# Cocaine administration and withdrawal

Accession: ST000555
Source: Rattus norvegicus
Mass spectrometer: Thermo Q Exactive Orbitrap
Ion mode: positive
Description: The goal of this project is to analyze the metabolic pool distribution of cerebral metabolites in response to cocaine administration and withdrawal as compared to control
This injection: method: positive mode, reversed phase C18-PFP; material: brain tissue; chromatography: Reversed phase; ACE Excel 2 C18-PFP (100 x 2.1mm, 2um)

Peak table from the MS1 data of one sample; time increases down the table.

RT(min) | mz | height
2.15 | 423.5 | 3.2e4
2.15 | 280.0 | 2.9e4
2.15 | 253.2 | 2.7e4
2.15 | 402.3 | 2.6e4
2.16 | 316.1 | 1.1e5
2.18 | 499.1 | 1.0e5
2.18 | 202.0 | 5.8e4
2.18 | 218.1 | 3.7e4
2.18 | 246.2 | 2.8e4
2.18 | 268.1 | 2.4e4
2.18 | 678.4 | 2.4e4
2.19 | 505.2 | 2.9e4
2.20 | 304.2 | 3.4e4
2.20 | 652.0 | 3.3e4
2.20 | 300.3 | 1.0e5
2.20 | 436.0 | 7.2e4
2.20 | 301.3 | 5.7e4
2.20 | 270.0 | 2.4e4
2.21 | 192.2 | 7.1e4
2.21 | 193.2 | 6.1e4
2.21 | 653.1 | 4.2e4
2.21 | 403.0 | 4.1e4
2.21 | 83.0 | 3.7e4
2.21 | 377.8 | 2.7e4
2.21 | 390.4 | 2.6e4
2.22 | 404.3 | 1.1e5
2.22 | 413.2 | 9.8e4
2.22 | 213.0 | 9.1e4
2.22 | 194.2 | 5.2e4
2.22 | 399.2 | 6.7e4
2.22 | 692.0 | 2.9e4
2.22 | 824.1 | 2.9e4
2.22 | 391.0 | 2.7e4
2.22 | 444.1 | 2.6e4
2.23 | 819.2 | 6.1e4
2.23 | 264.7 | 6.0e4
2.23 | 914.4 | 4.2e4
2.23 | 398.0 | 4.1e4
2.23 | 317.9 | 2.4e4
2.23 | 431.0 | 1.0e5
